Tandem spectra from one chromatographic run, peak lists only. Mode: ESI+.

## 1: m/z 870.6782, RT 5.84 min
216.928 (16), 226.952 (100), 226.969 (47), 227.947 (14), 242.924 (58), 274.855 (13), 357.004 (13), 362.920 (19), 364.859 (17), 369.941 (13), 381.806 (13), 382.983 (13), 398.007 (15), 398.829 (31), 408.923 (14), 435.234 (14), 483.918 (17), 556.409 (14), 566.883 (17), 601.109 (13), 608.458 (14), 679.050 (14), 718.727 (15), 722.141 (15), 734.630 (14), 734.663 (53), 734.672 (43), 735.659 (28), 735.676 (32), 737.430 (14), 785.776 (18), 794.766 (17), 812.870 (14), 838.854 (19), 868.549 (14), 869.104 (13)

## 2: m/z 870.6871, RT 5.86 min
198.959 (1), 200.953 (2), 203.063 (1), 217.002 (1), 224.962 (1), 226.950 (13), 226.973 (2), 228.962 (1), 242.926 (1), 244.978 (1), 250.176 (1), 253.899 (1), 258.968 (1), 306.891 (2), 324.952 (1), 330.843 (2), 424.904 (2), 504.918 (1), 506.880 (1), 530.827 (1), 586.049 (1), 608.472 (1), 631.921 (1), 656.699 (1), 666.847 (1), 728.841 (1), 734.666 (13), 734.711 (2), 735.659 (6), 747.134 (1), 771.843 (2), 807.672 (1), 808.033 (1), 827.667 (1), 868.617 (1), 870.698 (100)

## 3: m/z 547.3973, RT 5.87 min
211.022 (4), 212.027 (5), 226.951 (23), 227.953 (4), 232.901 (6), 232.981 (4), 272.929 (5), 293.046 (3), 293.059 (3), 294.941 (4), 298.684 (3), 299.947 (3), 305.140 (100), 305.165 (9), 306.143 (16), 306.162 (3), 318.791 (4), 319.831 (4), 323.149 (25), 324.154 (5), 340.933 (4), 353.913 (3), 368.799 (4), 386.941 (3), 410.264 (3), 411.118 (4), 412.848 (4), 426.798 (7), 428.902 (5), 460.925 (5), 467.354 (5), 471.804 (4), 479.242 (10), 489.797 (3), 489.804 (5), 505.923 (3)

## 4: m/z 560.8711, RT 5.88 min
195.120 (17), 220.928 (15), 220.942 (22), 225.048 (21), 226.932 (16), 226.952 (53), 244.952 (9), 246.941 (14), 272.938 (12), 284.981 (9), 286.913 (11), 288.923 (100), 296.934 (17), 307.797 (9), 323.898 (15), 330.854 (9), 354.916 (12), 356.897 (14), 357.144 (16), 358.855 (12), 361.024 (23), 364.947 (13), 370.920 (9), 378.932 (9), 379.891 (9), 391.841 (9), 424.874 (20), 424.897 (34), 426.962 (12), 427.144 (10), 431.845 (9), 438.842 (14), 445.963 (10), 451.469 (11), 494.893 (10), 519.402 (10)

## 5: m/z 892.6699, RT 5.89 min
198.953 (12), 216.923 (8), 226.952 (100), 242.928 (25), 267.928 (5), 304.885 (6), 304.900 (8), 313.976 (5), 320.226 (5), 328.960 (5), 362.917 (12), 382.922 (6), 421.889 (10), 456.855 (5), 462.856 (6), 472.010 (5), 498.821 (7), 533.621 (6), 538.391 (5), 587.852 (5), 591.819 (5), 612.863 (6), 641.190 (5), 687.627 (22), 709.611 (25), 709.708 (6), 710.613 (31), 732.841 (6), 816.786 (7), 833.597 (22), 833.636 (7), 836.201 (5), 846.802 (6), 857.061 (7), 857.199 (6), 892.676 (80)

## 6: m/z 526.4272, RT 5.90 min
194.939 (11), 195.132 (9), 198.957 (15), 216.924 (12), 217.086 (10), 226.950 (84), 226.953 (80), 226.971 (23), 240.188 (10), 252.964 (15), 256.956 (17), 275.893 (23), 282.926 (10), 283.173 (14), 284.997 (10), 305.969 (11), 309.257 (10), 320.002 (10), 327.200 (100), 327.227 (16), 327.261 (10), 328.196 (14), 328.212 (11), 349.200 (9), 389.878 (11), 392.866 (11), 425.863 (11), 439.783 (10), 453.866 (10), 460.803 (14), 469.330 (21), 480.928 (10), 507.008 (11), 523.583 (10), 524.645 (10), 526.431 (23)

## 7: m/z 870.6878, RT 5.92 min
198.960 (2), 200.953 (2), 216.919 (1), 226.954 (7), 226.977 (2), 242.927 (1), 256.962 (1), 262.925 (1), 273.898 (1), 288.915 (1), 294.989 (1), 305.888 (1), 362.927 (1), 373.912 (1), 406.873 (1), 423.192 (1), 425.395 (1), 430.909 (2), 445.093 (1), 461.206 (1), 472.877 (1), 498.824 (1), 502.328 (1), 528.811 (1), 566.821 (1), 590.447 (1), 591.458 (1), 608.465 (2), 609.478 (1), 773.481 (1), 861.800 (1), 869.150 (1), 870.699 (100)

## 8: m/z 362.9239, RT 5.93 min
206.868 (7), 225.056 (20), 225.109 (8), 225.918 (6), 226.052 (7), 226.953 (100), 226.978 (10), 226.992 (9), 234.169 (7), 234.936 (8), 235.030 (5), 238.086 (7), 241.012 (4), 246.021 (7), 249.897 (7), 250.978 (10), 255.113 (5), 257.080 (7), 258.862 (4), 262.213 (9), 263.909 (4), 265.051 (7), 270.961 (6), 292.936 (6), 294.885 (15), 294.960 (7), 295.020 (9), 295.925 (5), 300.931 (5), 316.928 (7), 319.925 (8), 323.156 (6), 324.007 (6), 347.164 (8), 352.984 (6), 354.204 (7)

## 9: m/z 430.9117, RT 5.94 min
201.124 (3), 208.880 (3), 208.911 (3), 219.138 (3), 220.932 (3), 221.144 (4), 225.051 (15), 225.064 (9), 226.049 (2), 226.952 (100), 226.970 (17), 227.022 (3), 227.047 (3), 260.046 (2), 261.019 (3), 267.888 (2), 286.944 (3), 294.879 (3), 294.942 (5), 316.867 (3), 326.151 (3), 331.910 (3), 332.080 (3), 336.859 (3), 338.832 (3), 343.335 (3), 344.837 (2), 355.923 (3), 363.049 (2), 363.896 (3), 368.908 (2), 375.343 (3), 381.098 (3), 382.887 (7), 383.159 (3), 392.917 (3)

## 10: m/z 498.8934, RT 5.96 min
195.117 (5), 200.954 (8), 212.913 (5), 225.051 (15), 226.952 (100), 226.980 (15), 229.010 (6), 236.925 (5), 253.945 (5), 264.924 (5), 269.876 (5), 283.173 (8), 284.178 (9), 287.925 (5), 289.916 (9), 294.876 (7), 294.957 (5), 330.926 (5), 342.054 (7), 348.800 (5), 360.940 (5), 362.861 (12), 362.919 (17), 362.941 (9), 372.837 (8), 382.027 (5), 412.979 (5), 420.824 (6), 425.077 (5), 430.836 (7), 447.856 (6), 452.035 (5), 453.882 (5), 462.872 (5), 470.923 (9), 496.381 (8)

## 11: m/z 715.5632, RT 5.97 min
198.957 (10), 226.951 (93), 242.944 (12), 253.938 (8), 288.926 (17), 294.870 (9), 294.940 (13), 303.228 (31), 304.889 (10), 314.092 (7), 336.925 (13), 336.941 (7), 348.051 (7), 362.925 (17), 379.190 (7), 404.866 (7), 414.996 (8), 434.916 (7), 435.321 (100), 435.368 (21), 436.329 (44), 440.871 (8), 446.884 (7), 453.325 (10), 475.055 (8), 492.889 (10), 496.891 (7), 503.028 (8), 525.954 (7), 539.871 (7), 600.934 (9), 640.884 (7), 703.725 (9), 713.561 (7), 713.689 (14), 715.565 (91)

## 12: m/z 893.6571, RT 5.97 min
198.957 (9), 226.952 (100), 226.967 (13), 234.184 (5), 262.917 (6), 274.104 (5), 284.008 (5), 288.921 (8), 294.938 (9), 303.956 (8), 368.932 (6), 436.803 (6), 456.860 (7), 469.828 (6), 499.915 (5), 524.845 (5), 553.373 (7), 582.891 (6), 608.809 (9), 639.350 (6), 656.789 (5), 660.889 (7), 682.909 (6), 687.625 (18), 687.655 (8), 688.619 (7), 709.614 (52), 732.903 (8), 774.388 (5), 782.846 (6), 833.601 (13), 833.623 (8), 834.611 (8), 835.609 (7), 851.097 (6), 891.068 (8)

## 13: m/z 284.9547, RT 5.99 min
198.929 (81), 202.989 (61), 204.816 (42), 206.199 (72), 209.122 (83), 212.090 (36), 218.914 (56), 224.063 (75), 225.116 (61), 226.975 (78), 227.086 (47), 232.925 (72), 237.142 (81), 239.136 (67), 240.986 (67), 245.115 (100), 245.981 (58), 249.153 (67), 251.167 (39), 251.194 (69), 251.208 (53), 251.252 (56), 252.185 (61), 254.209 (50), 256.999 (67), 266.117 (56), 268.098 (72), 268.956 (39), 277.858 (72), 283.217 (69), 283.266 (100)

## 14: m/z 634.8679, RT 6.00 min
198.956 (21), 200.948 (9), 200.958 (7), 216.924 (7), 220.938 (12), 225.056 (10), 226.950 (100), 230.160 (6), 270.986 (7), 272.988 (9), 281.290 (6), 291.724 (7), 294.921 (8), 294.938 (7), 294.943 (11), 313.022 (7), 327.015 (10), 360.918 (10), 362.925 (46), 362.974 (8), 365.068 (7), 370.902 (9), 386.842 (9), 388.889 (7), 420.928 (6), 430.913 (9), 457.886 (6), 490.856 (7), 496.889 (11), 498.896 (7), 519.883 (8), 528.878 (7), 544.873 (7), 550.844 (6), 609.784 (6), 632.454 (6)

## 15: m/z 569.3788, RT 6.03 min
197.027 (5), 216.918 (7), 226.952 (100), 226.973 (6), 227.104 (6), 240.950 (5), 242.925 (13), 254.999 (7), 265.171 (5), 268.913 (5), 270.951 (8), 288.915 (5), 294.958 (12), 298.876 (9), 300.890 (6), 301.000 (6), 316.792 (7), 323.324 (6), 341.022 (5), 362.926 (15), 365.073 (6), 368.811 (8), 368.904 (7), 371.225 (17), 376.927 (5), 381.800 (8), 401.849 (5), 405.866 (5), 406.992 (7), 430.913 (6), 436.866 (7), 441.966 (6), 445.917 (6), 471.798 (7), 480.841 (5), 569.387 (78)

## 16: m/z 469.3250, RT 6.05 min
195.119 (15), 200.953 (44), 217.226 (15), 226.897 (23), 226.943 (35), 226.953 (43), 241.017 (13), 245.116 (52), 262.919 (18), 262.924 (26), 266.961 (15), 282.889 (15), 283.168 (52), 283.201 (13), 285.152 (13), 287.047 (13), 290.205 (13), 300.899 (13), 303.808 (13), 303.941 (20), 313.916 (13), 323.101 (13), 331.917 (14), 333.959 (17), 334.915 (13), 371.244 (15), 382.826 (15), 383.975 (15), 392.872 (13), 394.865 (18), 394.947 (13), 409.359 (13), 421.943 (13), 425.198 (14), 467.309 (14), 469.328 (100)

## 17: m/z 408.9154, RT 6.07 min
195.122 (100), 195.135 (15), 196.132 (7), 198.989 (9), 203.089 (7), 204.960 (20), 204.974 (7), 206.960 (9), 208.887 (8), 208.964 (7), 209.195 (8), 216.975 (7), 226.946 (20), 232.904 (7), 236.902 (9), 253.884 (8), 255.847 (7), 255.903 (10), 270.867 (8), 272.943 (21), 272.958 (22), 273.955 (8), 279.163 (16), 309.971 (7), 311.046 (12), 312.941 (15), 328.086 (8), 331.247 (12), 338.127 (9), 343.977 (8), 359.917 (8), 379.018 (10), 380.894 (8), 381.926 (9), 391.335 (8), 406.249 (9)

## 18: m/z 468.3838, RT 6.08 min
195.123 (11), 197.892 (12), 198.948 (20), 198.958 (15), 208.887 (11), 220.885 (11), 220.934 (29), 226.960 (32), 232.899 (11), 242.927 (17), 245.119 (77), 254.905 (11), 262.924 (31), 262.947 (14), 264.957 (11), 264.984 (11), 267.108 (15), 283.173 (100), 283.211 (12), 284.176 (12), 284.990 (19), 285.305 (12), 288.925 (13), 303.930 (14), 323.935 (14), 329.913 (11), 330.907 (11), 333.057 (11), 340.883 (11), 344.011 (11), 365.438 (11), 372.891 (11), 409.257 (13), 422.046 (14), 451.357 (17), 451.471 (15)

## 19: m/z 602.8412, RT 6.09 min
194.935 (58), 216.925 (37), 225.060 (13), 226.953 (100), 226.966 (33), 232.192 (13), 241.102 (12), 242.924 (12), 246.932 (15), 246.942 (15), 255.719 (12), 256.960 (14), 262.930 (13), 270.954 (14), 284.692 (12), 288.919 (23), 298.869 (12), 330.914 (19), 334.951 (19), 361.029 (14), 398.899 (28), 398.942 (12), 399.890 (17), 400.178 (13), 415.248 (14), 423.886 (24), 425.011 (17), 436.979 (13), 465.215 (18), 467.826 (14), 525.024 (16), 533.094 (13), 579.246 (14), 586.950 (13), 600.445 (16), 600.479 (22)

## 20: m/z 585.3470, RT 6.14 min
198.958 (38), 200.953 (15), 216.921 (12), 217.855 (8), 225.047 (13), 226.056 (8), 226.952 (100), 227.957 (9), 228.952 (10), 234.882 (8), 242.937 (19), 256.957 (11), 280.923 (9), 284.958 (12), 286.928 (20), 303.929 (8), 304.894 (11), 316.966 (7), 336.932 (8), 354.919 (9), 356.930 (8), 371.220 (16), 382.910 (26), 382.924 (23), 392.875 (11), 403.963 (8), 407.890 (12), 418.876 (8), 420.943 (10), 429.064 (8), 440.808 (8), 447.901 (14), 472.904 (12), 474.948 (10), 492.998 (8), 525.778 (9)

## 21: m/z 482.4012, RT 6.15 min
200.950 (14), 219.982 (7), 221.146 (7), 225.054 (14), 226.954 (44), 239.866 (8), 265.154 (13), 265.169 (8), 283.174 (100), 283.235 (8), 284.177 (16), 286.970 (8), 288.922 (31), 296.977 (8), 304.025 (8), 307.867 (8), 319.947 (9), 326.837 (8), 326.942 (13), 327.202 (9), 332.985 (7), 344.829 (7), 345.084 (12), 347.900 (10), 347.917 (9), 354.809 (8), 354.971 (13), 380.016 (8), 387.969 (8), 395.376 (8), 416.889 (8), 426.907 (9), 427.910 (7), 438.023 (7), 467.365 (8), 482.407 (12)

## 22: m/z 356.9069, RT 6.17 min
198.965 (16), 202.006 (13), 203.072 (10), 207.066 (12), 208.213 (11), 211.088 (10), 219.975 (11), 220.936 (100), 221.007 (14), 222.939 (11), 224.990 (11), 225.052 (10), 226.215 (10), 231.108 (16), 238.944 (11), 244.870 (10), 244.921 (12), 246.050 (14), 278.246 (11), 283.281 (11), 286.967 (13), 287.198 (10), 288.924 (69), 290.940 (11), 298.276 (11), 298.305 (12), 301.923 (12), 305.225 (16), 322.311 (11), 331.927 (10), 337.314 (13), 339.311 (13), 339.346 (14), 340.346 (10), 341.180 (12), 350.225 (16)

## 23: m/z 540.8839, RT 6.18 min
199.132 (10), 200.952 (67), 200.985 (14), 216.922 (14), 225.049 (10), 226.955 (78), 238.258 (10), 267.116 (10), 268.946 (21), 270.909 (14), 270.979 (16), 286.943 (17), 288.924 (35), 295.041 (12), 295.917 (10), 300.889 (11), 308.921 (16), 311.936 (11), 327.202 (52), 327.891 (14), 334.988 (10), 336.930 (100), 345.076 (10), 349.879 (20), 361.874 (10), 362.924 (19), 426.863 (11), 460.893 (10), 460.997 (13), 461.885 (11), 472.829 (12), 495.832 (17), 511.946 (11), 523.440 (13), 538.388 (12), 538.622 (11)

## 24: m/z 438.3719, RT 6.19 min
195.126 (11), 198.996 (6), 200.950 (11), 203.882 (6), 210.143 (6), 228.070 (6), 232.911 (6), 233.043 (10), 235.920 (8), 238.935 (6), 239.065 (6), 239.148 (100), 240.153 (12), 244.966 (6), 251.876 (6), 258.082 (6), 268.141 (7), 272.942 (7), 288.952 (6), 300.896 (28), 304.909 (10), 307.156 (6), 312.951 (6), 325.930 (7), 331.918 (6), 342.989 (7), 344.908 (6), 348.937 (6), 353.030 (6), 369.983 (7), 371.154 (10), 371.173 (6), 376.881 (10), 377.916 (7), 402.909 (9), 436.185 (10)

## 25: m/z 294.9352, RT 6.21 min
194.886 (4), 194.946 (14), 196.995 (16), 198.978 (7), 198.991 (12), 203.106 (30), 204.109 (18), 205.066 (15), 205.191 (14), 207.081 (15), 210.092 (12), 210.934 (14), 211.902 (16), 212.246 (5), 214.081 (15), 218.122 (14), 224.930 (11), 225.051 (35), 226.853 (5), 226.892 (18), 226.951 (100), 227.957 (10), 231.015 (7), 234.913 (11), 235.909 (14), 243.103 (13), 244.095 (15), 247.093 (18), 253.870 (14), 259.215 (14), 262.062 (8), 265.942 (14), 283.031 (13)

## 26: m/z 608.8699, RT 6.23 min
198.957 (12), 200.953 (29), 203.131 (8), 216.921 (8), 220.935 (12), 225.057 (17), 226.951 (100), 226.990 (12), 232.909 (12), 242.929 (14), 267.101 (12), 272.927 (8), 293.044 (11), 306.853 (8), 308.924 (8), 312.924 (9), 327.012 (10), 336.933 (55), 361.017 (12), 362.932 (18), 378.925 (9), 400.785 (9), 402.909 (13), 404.919 (55), 408.827 (8), 430.917 (9), 472.898 (13), 481.768 (14), 496.157 (9), 512.739 (8), 536.035 (11), 555.002 (8), 571.387 (10), 591.673 (8), 593.865 (8), 606.501 (14)

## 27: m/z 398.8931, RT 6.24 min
194.933 (60), 198.961 (15), 203.142 (14), 211.864 (18), 213.130 (18), 214.915 (18), 216.962 (17), 226.952 (29), 227.174 (19), 237.128 (15), 251.961 (16), 253.156 (20), 262.922 (100), 274.977 (15), 280.162 (16), 282.967 (21), 288.949 (15), 289.907 (19), 298.218 (20), 299.923 (16), 302.868 (18), 303.161 (17), 305.918 (16), 313.691 (26), 319.903 (18), 328.991 (20), 332.951 (17), 334.181 (14), 336.910 (15), 339.046 (14), 342.879 (17), 355.210 (16), 357.053 (18), 368.967 (18), 379.310 (14), 397.266 (16)

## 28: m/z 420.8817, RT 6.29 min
199.022 (11), 200.950 (11), 201.113 (13), 211.181 (11), 216.927 (42), 217.007 (12), 225.072 (11), 226.952 (100), 233.818 (14), 239.151 (55), 239.181 (12), 240.957 (12), 245.122 (11), 255.979 (22), 260.953 (11), 284.930 (13), 284.991 (23), 286.980 (15), 288.213 (15), 294.928 (14), 315.159 (12), 318.178 (11), 319.799 (12), 322.967 (17), 330.890 (14), 352.846 (11), 355.020 (14), 355.845 (12), 363.198 (21), 372.803 (12), 373.033 (12), 374.907 (12), 388.189 (11), 390.838 (12), 403.705 (11), 419.236 (12)

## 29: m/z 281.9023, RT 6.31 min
196.930 (15), 199.186 (15), 202.049 (32), 203.072 (15), 203.816 (5), 204.063 (16), 205.092 (17), 205.195 (10), 208.876 (14), 211.898 (16), 214.917 (14), 215.060 (14), 219.057 (16), 219.087 (19), 221.028 (10), 224.138 (14), 236.113 (11), 239.899 (9), 241.022 (10), 241.064 (15), 241.961 (15), 243.127 (7), 245.225 (19), 250.175 (92), 250.210 (13), 254.978 (8), 264.100 (14), 265.211 (18), 279.087 (13), 279.099 (15), 279.115 (13), 280.095 (100), 280.205 (11), 280.269 (13)

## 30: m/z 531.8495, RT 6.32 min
198.954 (45), 200.954 (36), 225.053 (90), 226.953 (100), 255.967 (32), 258.990 (26), 262.925 (28), 269.935 (26), 272.947 (27), 284.906 (27), 284.950 (26), 288.927 (40), 293.037 (50), 310.086 (28), 313.252 (29), 322.927 (25), 326.893 (37), 327.017 (36), 329.215 (74), 330.244 (29), 335.930 (25), 336.801 (61), 351.206 (26), 360.920 (33), 362.928 (35), 363.127 (28), 373.927 (27), 384.950 (26), 394.834 (29), 394.879 (37), 417.030 (25), 419.747 (29), 462.869 (26), 473.868 (27), 475.322 (28), 489.801 (39)

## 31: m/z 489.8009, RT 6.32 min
198.952 (33), 209.977 (16), 216.922 (21), 218.984 (15), 220.932 (29), 226.951 (100), 227.176 (16), 227.954 (15), 242.924 (18), 247.987 (16), 265.042 (29), 266.906 (16), 275.185 (17), 284.979 (16), 288.919 (59), 302.873 (16), 310.926 (23), 317.015 (18), 330.843 (18), 334.092 (17), 352.899 (27), 353.968 (19), 356.143 (16), 362.922 (18), 376.848 (15), 376.984 (15), 377.006 (16), 377.187 (15), 391.329 (16), 395.002 (38), 413.010 (16), 422.855 (18), 429.035 (20), 432.186 (21), 432.829 (17), 471.279 (16)

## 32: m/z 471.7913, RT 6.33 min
197.025 (10), 200.953 (100), 200.974 (9), 209.953 (9), 211.891 (9), 229.223 (9), 232.911 (10), 233.194 (9), 242.974 (9), 243.055 (10), 247.122 (8), 248.117 (9), 252.051 (9), 275.891 (9), 283.170 (16), 283.186 (8), 288.926 (29), 294.925 (9), 315.116 (9), 318.680 (11), 334.977 (9), 336.921 (16), 345.079 (10), 356.890 (13), 361.275 (9), 362.964 (9), 374.922 (8), 375.224 (8), 376.934 (11), 377.330 (8), 411.114 (9), 417.952 (9), 423.910 (24), 434.930 (9), 446.254 (9), 469.331 (29)

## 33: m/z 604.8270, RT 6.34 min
200.952 (31), 204.954 (11), 220.943 (18), 225.056 (22), 226.936 (13), 226.951 (100), 232.936 (11), 242.915 (15), 242.929 (39), 250.961 (11), 256.962 (11), 262.925 (44), 273.945 (12), 274.990 (11), 278.997 (13), 284.952 (12), 288.907 (20), 288.923 (13), 292.978 (11), 336.801 (12), 343.030 (16), 362.928 (22), 370.913 (12), 383.919 (16), 389.907 (12), 398.897 (15), 404.933 (26), 408.926 (11), 417.865 (11), 420.956 (11), 424.796 (11), 426.960 (11), 466.889 (11), 472.895 (18), 476.814 (14), 492.200 (12)

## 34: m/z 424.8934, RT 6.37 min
196.104 (7), 197.149 (7), 202.943 (9), 203.072 (21), 219.102 (8), 220.936 (82), 226.951 (16), 236.982 (9), 239.150 (35), 239.178 (14), 245.124 (100), 245.155 (7), 246.123 (37), 247.146 (7), 254.878 (7), 260.955 (7), 261.128 (7), 263.132 (14), 266.157 (7), 276.976 (10), 288.921 (85), 289.060 (8), 308.862 (8), 310.103 (7), 313.854 (7), 326.884 (8), 350.913 (7), 355.081 (7), 355.326 (8), 360.928 (9), 362.914 (8), 369.885 (8), 374.877 (15), 391.005 (9), 406.296 (10), 423.186 (8)

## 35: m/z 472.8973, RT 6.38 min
200.952 (100), 200.996 (10), 218.901 (15), 218.912 (12), 222.925 (9), 225.056 (17), 226.952 (36), 248.991 (9), 253.014 (9), 254.893 (10), 270.981 (15), 272.955 (8), 280.918 (8), 289.978 (8), 291.866 (9), 294.918 (14), 307.035 (8), 311.858 (8), 320.007 (9), 323.932 (8), 327.014 (9), 352.831 (10), 355.889 (9), 358.956 (8), 365.263 (10), 365.916 (8), 378.898 (8), 379.900 (8), 392.878 (8), 395.002 (8), 404.919 (16), 413.035 (9), 416.920 (9), 426.846 (8), 452.025 (8), 470.337 (12)

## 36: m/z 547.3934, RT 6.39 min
198.958 (12), 211.023 (4), 226.939 (4), 226.951 (11), 232.958 (3), 263.074 (3), 288.928 (4), 300.964 (4), 304.972 (3), 305.140 (100), 305.167 (7), 305.182 (3), 306.144 (12), 307.791 (4), 312.799 (4), 323.153 (22), 326.910 (3), 334.954 (3), 339.892 (3), 340.936 (4), 346.200 (3), 350.397 (3), 361.167 (3), 362.926 (4), 400.982 (4), 405.904 (3), 430.898 (3), 436.922 (3), 467.838 (5), 468.387 (3), 471.791 (6), 477.938 (4), 487.325 (3), 489.808 (8), 514.210 (3), 517.593 (4)

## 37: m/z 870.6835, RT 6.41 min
198.956 (8), 202.960 (6), 216.929 (10), 226.954 (100), 243.936 (8), 256.958 (6), 284.946 (8), 310.910 (8), 339.032 (7), 340.941 (8), 379.814 (6), 391.886 (6), 406.089 (6), 424.903 (13), 428.917 (6), 430.892 (8), 430.919 (9), 446.752 (6), 452.803 (6), 474.868 (6), 498.910 (11), 574.856 (8), 588.884 (9), 590.427 (6), 617.864 (8), 640.916 (6), 670.862 (6), 704.487 (6), 733.075 (6), 784.239 (7), 800.886 (6), 827.799 (6), 845.929 (6), 854.021 (6), 861.944 (7), 870.696 (71)

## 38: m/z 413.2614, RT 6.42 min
195.915 (22), 204.965 (16), 206.956 (20), 216.930 (18), 219.111 (22), 232.969 (22), 234.184 (17), 255.069 (19), 261.183 (18), 268.856 (19), 271.203 (17), 274.997 (18), 275.101 (18), 278.897 (18), 279.967 (20), 280.972 (22), 287.195 (17), 302.130 (22), 310.910 (20), 312.935 (19), 317.944 (29), 319.298 (18), 323.045 (31), 324.939 (21), 352.877 (19), 353.021 (18), 355.008 (20), 362.979 (20), 365.965 (21), 367.992 (24), 381.935 (20), 395.741 (19), 397.915 (18), 400.966 (19), 411.356 (18), 413.265 (100)

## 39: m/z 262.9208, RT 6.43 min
194.931 (15), 196.872 (17), 201.028 (21), 203.073 (100), 203.083 (70), 204.094 (25), 204.164 (6), 206.137 (20), 210.095 (8), 213.027 (29), 214.094 (9), 219.036 (25), 224.033 (26), 231.034 (57), 233.039 (14), 233.060 (13), 233.147 (30), 245.055 (24), 245.069 (24), 248.747 (14), 260.985 (22)

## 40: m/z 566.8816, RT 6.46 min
198.961 (8), 225.054 (29), 226.951 (100), 227.035 (7), 238.913 (8), 242.950 (7), 243.165 (8), 244.940 (7), 255.000 (7), 288.919 (10), 294.883 (8), 294.942 (32), 297.254 (7), 310.313 (14), 320.889 (7), 327.932 (9), 359.856 (7), 361.025 (16), 362.035 (11), 362.844 (7), 362.927 (47), 363.927 (9), 369.835 (7), 371.236 (9), 372.900 (10), 385.873 (7), 424.893 (10), 430.852 (14), 430.914 (39), 430.918 (46), 433.250 (8), 440.924 (12), 443.010 (8), 450.942 (7), 471.857 (7), 527.869 (7)
